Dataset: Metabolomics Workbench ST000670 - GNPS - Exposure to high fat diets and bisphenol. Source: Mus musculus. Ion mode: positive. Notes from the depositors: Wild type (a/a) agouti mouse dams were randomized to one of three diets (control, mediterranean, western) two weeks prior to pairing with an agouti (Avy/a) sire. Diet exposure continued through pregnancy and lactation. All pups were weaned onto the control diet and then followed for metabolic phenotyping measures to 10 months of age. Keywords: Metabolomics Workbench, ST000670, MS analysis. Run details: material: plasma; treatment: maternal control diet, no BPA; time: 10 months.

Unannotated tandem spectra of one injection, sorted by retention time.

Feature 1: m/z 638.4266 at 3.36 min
367.2822;100%,
638.4257;85%,
582.2781;30%,
59.0624;22%,
354.1912;13%,
353.1868;11%,
526.2111;8%,
582.2457;7%,
165.0316;5%,
581.2824;5%,
297.1252;5%

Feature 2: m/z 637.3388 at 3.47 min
578.4161;100%,
637.3369;50%,
184.0725;16%,
581.2814;7%,
560.4199;7%,
353.1860;5%,
478.3863;5%

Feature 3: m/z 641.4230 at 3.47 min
637.3192;100%,
578.4167;38%,
219.1734;26%,
641.4282;15%,
581.2736;9%,
353.1851;5%,
560.4039;5%,
393.0876;5%

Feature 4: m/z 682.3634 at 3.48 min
682.3641;100%,
637.3049;53%,
659.2849;38%,
581.2749;4%,
677.2984;3%,
654.3287;3%,
654.3560;2%

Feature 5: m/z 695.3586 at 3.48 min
695.3570;100%,
682.3632;37%,
637.3281;18%,
59.0619;9%,
659.2819;4%,
659.3168;3%,
581.2716;3%,
580.5369;3%

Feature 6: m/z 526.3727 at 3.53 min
526.3748;100%,
503.3715;95%,
509.3476;6%,
421.3314;6%,
184.0727;6%,
431.3145;5%,
269.0999;5%,
485.3594;5%,
181.1205;4%,
405.3390;4%

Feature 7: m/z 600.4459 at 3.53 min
526.3738;100%,
177.0901;57%,
503.3684;29%,
415.2522;25%,
509.3492;16%,
541.3240;15%,
526.4358;12%,
133.0855;8%,
269.1018;8%,
583.3992;8%,
184.0701;8%,
491.3287;7%,
508.3654;6%,
133.0639;6%,
445.3713;6%,
415.2278;5%,
526.4776;4%,
526.2914;4%,
524.6772;4%

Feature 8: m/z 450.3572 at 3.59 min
59.0626;100%,
429.2377;81%,
450.3512;75%,
391.2862;55%,
429.3140;37%,
149.0228;34%,
60.0819;29%,
60.0651;16%,
429.2883;13%,
429.3621;9%,
342.9858;8%,
429.2589;8%,
167.0323;7%,
411.3800;7%,
209.0828;6%,
167.0716;6%,
429.2115;4%

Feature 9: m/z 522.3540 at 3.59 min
522.3557;100%,
450.3386;42%,
184.0718;38%,
429.2454;30%,
429.3679;28%,
391.2834;23%,
132.1367;22%,
125.0010;8%,
450.4023;8%,
184.0857;5%,
149.0236;4%,
184.0993;4%,
258.1048;3%,
450.3614;3%,
104.1050;3%,
191.0842;2%

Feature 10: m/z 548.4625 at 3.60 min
531.2738;100%,
119.0853;43%,
522.3546;26%,
548.4629;17%,
279.2298;14%,
531.4385;13%,
133.0644;11%,
397.1998;8%,
251.2001;7%,
184.0739;7%,
411.1736;7%,
429.2462;6%,
307.1191;5%

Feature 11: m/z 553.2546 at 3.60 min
553.2552;100%,
531.2711;86%,
397.2026;18%,
522.3477;13%,
184.0731;12%,
531.4362;12%,
279.2307;9%,
411.1825;7%,
548.4664;6%,
535.3945;6%,
504.3520;5%,
548.3355;5%,
263.1280;5%,
235.1487;4%,
548.3582;4%,
133.0632;3%,
251.1984;3%

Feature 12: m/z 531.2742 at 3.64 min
531.2722;100%,
119.0848;43%,
332.2923;34%,
133.0639;15%,
263.1274;7%,
411.1743;6%,
397.1977;5%,
243.1033;3%,
279.1209;2%,
135.0818;2%,
387.3221;2%,
369.2676;2%,
261.1141;2%

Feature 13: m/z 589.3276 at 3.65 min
589.3267;100%,
531.2764;43%,
59.0617;22%,
531.3615;5%,
397.2016;4%,
411.1800;4%,
531.3363;4%,
547.2344;4%,
531.0784;2%,
531.4266;2%,
531.4082;2%

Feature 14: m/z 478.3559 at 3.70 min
88.1128;100%,
414.2691;27%,
88.0761;5%

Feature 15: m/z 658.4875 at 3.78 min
658.4847;100%,
616.1757;53%,
177.0900;36%,
557.1631;9%,
133.0649;4%,
459.2547;3%,
598.4218;2%

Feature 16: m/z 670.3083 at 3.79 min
658.4883;100%,
653.2819;71%,
658.3116;29%,
597.2174;20%,
177.0902;18%,
616.1779;14%,
670.3069;14%,
653.3640;12%,
541.1542;8%,
459.2628;5%

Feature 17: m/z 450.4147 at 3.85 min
358.3073;100%,
59.0619;30%,
347.3139;12%,
60.0822;8%,
341.0963;8%,
358.3668;5%,
336.3225;5%,
60.0641;4%

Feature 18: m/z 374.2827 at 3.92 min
374.2827;100%,
339.2175;8%,
265.2469;6%,
339.3071;5%,
255.0457;4%,
88.1108;2%

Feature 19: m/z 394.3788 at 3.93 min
59.0621;100%,
381.3846;32%,
381.2972;31%,
394.3756;25%,
150.0256;23%,
149.0218;20%,
151.0275;18%,
195.1226;15%,
152.0300;11%,
377.3282;9%,
336.3275;8%,
374.2940;5%,
282.1737;5%,
349.3317;4%,
381.2369;4%

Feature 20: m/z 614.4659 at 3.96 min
614.4594;100%,
177.0902;40%,
559.4675;20%,
576.4982;10%,
415.2305;5%,
279.2315;4%,
133.0641;3%,
523.4528;2%

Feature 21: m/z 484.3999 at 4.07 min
484.3992;100%,
462.3286;16%,
462.3936;11%,
444.3810;10%,
403.3567;8%,
445.3686;7%,
461.3214;5%,
418.3369;3%,
455.3539;3%,
427.3557;2%,
101.0592;2%,
165.0930;2%,
462.3670;2%,
467.3219;2%,
439.3417;2%,
467.3541;1%,
443.3296;1%,
480.2094;1%,
178.0834;1%,
462.2415;1%,
417.3730;1%,
430.3990;1%

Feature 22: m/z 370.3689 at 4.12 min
370.3737;100%,
347.2914;82%,
353.3403;28%,
325.3238;20%,
335.2925;7%,
353.2270;6%,
119.1028;6%,
88.1161;6%,
325.3435;4%,
283.1287;4%,
59.0628;4%,
131.0837;4%

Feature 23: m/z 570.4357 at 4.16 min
391.2831;100%,
436.3400;100%,
570.4368;79%,
149.0223;56%,
177.0901;50%,
279.1565;9%,
167.0332;8%,
413.2661;7%,
371.2112;7%,
371.2261;4%

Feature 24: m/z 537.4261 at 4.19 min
537.4243;100%,
326.3405;41%,
59.0622;35%,
256.2655;4%,
309.2254;3%

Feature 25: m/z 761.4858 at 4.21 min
761.4857;100%,
219.1740;72%,
561.4838;22%,
184.0719;16%,
543.4747;12%,
744.4517;11%,
578.5148;11%,
701.4019;8%,
179.1062;6%,
688.3952;5%,
525.4686;3%,
578.3993;3%

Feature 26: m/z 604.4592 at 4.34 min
604.4545;100%,
602.4146;93%,
543.3427;51%,
586.4492;29%,
334.2391;12%,
545.3467;11%,
587.3413;6%,
352.2523;6%,
580.4371;5%,
397.3702;5%,
602.4730;5%,
253.2145;4%

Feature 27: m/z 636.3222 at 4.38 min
619.2919;100%,
628.4568;45%,
589.2828;14%,
636.3242;11%,
569.3536;5%,
610.4454;4%

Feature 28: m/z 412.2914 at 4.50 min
383.3297;100%,
383.3975;36%,
350.3361;10%,
395.2668;7%,
338.3394;5%

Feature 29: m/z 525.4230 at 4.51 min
184.0722;100%,
443.3478;79%,
461.3627;60%,
507.3619;55%,
185.0763;37%,
195.0635;31%,
484.3448;31%,
419.3447;29%,
525.4206;26%,
104.1070;24%,
59.0651;21%,
508.3006;21%,
523.6906;19%,
425.3400;16%,
149.0582;15%,
105.1077;13%,
420.3539;13%,
461.2758;11%,
179.0675;10%,
177.0553;10%,
465.2926;9%,
461.3000;9%

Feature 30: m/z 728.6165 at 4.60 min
391.2831;100%,
149.0226;32%,
673.5262;25%,
279.1575;12%,
167.0326;10%,
184.0723;5%

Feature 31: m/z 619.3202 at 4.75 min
566.4529;100%,
566.2492;58%,
510.1894;50%,
454.1223;12%,
509.1820;10%,
223.0523;9%,
602.4756;7%,
224.0559;7%,
453.1163;4%

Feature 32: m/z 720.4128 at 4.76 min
720.4140;100%,
659.2668;89%,
621.3101;9%,
100.1124;5%

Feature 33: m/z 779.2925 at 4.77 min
719.2788;100%,
621.3090;41%,
737.2882;37%,
722.4265;21%,
509.1843;4%

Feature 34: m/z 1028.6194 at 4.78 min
621.3109;100%,
638.3366;37%,
719.2790;18%,
1028.6154;9%,
737.2884;8%,
565.2473;7%

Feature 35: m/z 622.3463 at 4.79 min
510.1901;100%,
566.2523;78%,
509.1862;34%,
454.1270;24%,
223.0521;15%,
453.1233;14%,
336.1806;14%,
279.1154;13%,
565.2487;13%,
280.1185;11%,
335.1779;11%,
272.2092;10%,
224.0552;8%,
271.2065;7%,
594.4493;7%,
434.1577;4%

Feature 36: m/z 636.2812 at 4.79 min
622.3144;100%,
510.1881;84%,
454.1266;31%,
509.1833;27%,
223.0521;26%,
566.2527;23%,
453.1216;18%,
279.1140;14%,
224.0555;12%,
280.1178;11%,
434.1582;9%,
397.0600;7%,
398.0605;7%,
433.1541;7%,
272.2073;6%,
565.2464;6%,
271.2061;6%,
241.0641;4%,
216.1470;4%

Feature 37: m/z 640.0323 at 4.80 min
623.3168;100%,
622.3149;28%,
511.1925;18%,
567.2557;17%,
510.1899;15%,
566.2518;9%,
454.1271;4%

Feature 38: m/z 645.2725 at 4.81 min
643.2905;100%,
625.3229;42%,
569.2590;8%,
513.1953;8%,
642.3477;7%,
512.1907;7%,
624.3184;6%

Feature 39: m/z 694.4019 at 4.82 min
645.2986;100%,
694.3983;64%,
579.5358;16%,
74.0976;8%,
621.3100;4%

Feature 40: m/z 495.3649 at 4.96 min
419.3521;100%,
495.3672;51%,
153.0534;22%,
413.2659;21%,
125.0589;11%,
492.4007;8%,
475.2914;7%,
463.3743;7%,
363.1708;6%,
307.1104;5%,
419.2357;4%,
375.3255;4%

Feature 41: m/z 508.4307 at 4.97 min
508.4356;100%,
419.3518;35%,
495.3669;19%,
463.3784;11%,
413.2705;10%,
445.3689;5%,
403.3531;5%,
495.2767;4%,
153.0542;4%,
118.1219;3%,
337.3495;3%,
375.3246;3%,
179.0711;3%,
491.2917;2%,
363.3332;2%,
167.0714;2%

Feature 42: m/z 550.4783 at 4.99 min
517.3486;100%,
550.4816;87%,
88.1122;56%,
383.3656;10%,
429.3377;8%

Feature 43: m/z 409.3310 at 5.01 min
149.0227;100%,
392.2888;25%,
150.0262;22%,
409.3319;16%,
391.2840;14%,
167.0327;9%,
279.1589;5%,
168.0372;4%,
280.1636;4%

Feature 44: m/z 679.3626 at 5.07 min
679.3625;100%,
608.4609;12%,
59.0623;11%,
591.4850;3%,
184.0720;3%,
677.1848;1%,
352.2524;1%,
590.4474;1%,
619.1879;1%

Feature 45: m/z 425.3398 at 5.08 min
413.2661;100%,
425.3384;47%,
354.3705;25%,
301.1403;6%

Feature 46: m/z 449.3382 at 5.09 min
428.3870;100%,
59.0621;55%,
446.3703;47%,
446.3984;30%,
449.3364;23%,
445.3661;21%,
417.3703;7%,
413.3645;7%,
307.2936;5%,
164.1080;5%

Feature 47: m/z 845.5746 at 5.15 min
822.5021;100%,
845.5783;99%,
822.5506;28%

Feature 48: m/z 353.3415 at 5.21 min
350.3422;100%,
69.0705;31%,
350.1840;11%,
127.0888;10%,
285.2750;10%

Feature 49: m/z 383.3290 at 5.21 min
383.3304;100%,
353.3617;32%,
350.3392;13%,
157.0972;3%,
159.1199;2%,
81.0740;2%,
323.1445;2%,
353.2978;1%,
353.3135;1%,
179.1815;1%

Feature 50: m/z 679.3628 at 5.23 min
608.4644;100%,
679.3616;75%,
184.0731;12%,
590.4542;9%,
59.0623;7%

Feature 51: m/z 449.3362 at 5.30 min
59.0625;100%,
436.3394;58%,
391.2820;42%,
449.3333;41%,
352.3553;36%,
149.0223;32%,
167.0320;12%,
279.1555;8%

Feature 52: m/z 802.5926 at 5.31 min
723.5386;100%,
540.4737;68%,
664.4657;64%,
802.5873;12%,
784.5858;10%,
184.0729;7%

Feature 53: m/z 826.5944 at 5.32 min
822.5015;100%,
826.5870;45%,
808.5800;34%,
184.0727;10%

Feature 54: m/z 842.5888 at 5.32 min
842.5866;100%,
826.5832;37%,
808.5786;37%,
822.5018;32%,
184.0724;22%,
824.5779;5%,
826.5175;3%,
436.3438;2%

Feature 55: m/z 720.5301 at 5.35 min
707.5664;100%,
648.4944;32%,
524.4980;15%,
184.0737;9%,
707.4653;5%,
616.1799;5%,
518.4921;4%

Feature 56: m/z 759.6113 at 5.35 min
701.5597;100%,
184.0728;52%

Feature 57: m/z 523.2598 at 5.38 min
523.2612;100%,
159.0794;58%,
215.0821;12%,
159.0198;9%,
131.0845;9%,
253.1209;5%,
107.0494;4%,
147.0800;3%,
129.0715;2%,
144.0603;2%

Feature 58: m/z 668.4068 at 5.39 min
621.3458;100%,
651.3784;27%,
666.3840;25%,
595.3181;23%,
623.3529;20%,
668.4044;12%,
539.2532;5%

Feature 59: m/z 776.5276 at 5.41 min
776.5208;100%,
772.5486;57%,
184.0726;25%,
593.4524;7%,
717.4467;7%,
754.5400;6%

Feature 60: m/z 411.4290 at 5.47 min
388.3553;100%,
411.4288;33%,
340.3572;18%,
362.3394;7%

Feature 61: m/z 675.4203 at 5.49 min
653.4361;100%,
675.4231;58%,
670.4647;31%,
184.0723;12%

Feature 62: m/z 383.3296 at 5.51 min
352.3560;100%,
383.3296;71%,
366.3726;70%,
349.3471;7%,
331.3389;5%

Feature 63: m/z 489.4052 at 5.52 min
429.3710;100%,
447.3471;92%,
489.4018;61%,
431.3791;42%,
447.3836;32%,
165.0905;31%,
149.0233;28%,
430.3735;18%,
59.0631;17%,
307.1916;17%,
431.3503;15%,
289.1779;10%,
166.0950;9%,
205.1237;7%,
177.0887;6%,
401.3304;6%,
163.1111;5%,
447.4114;5%,
353.1260;4%
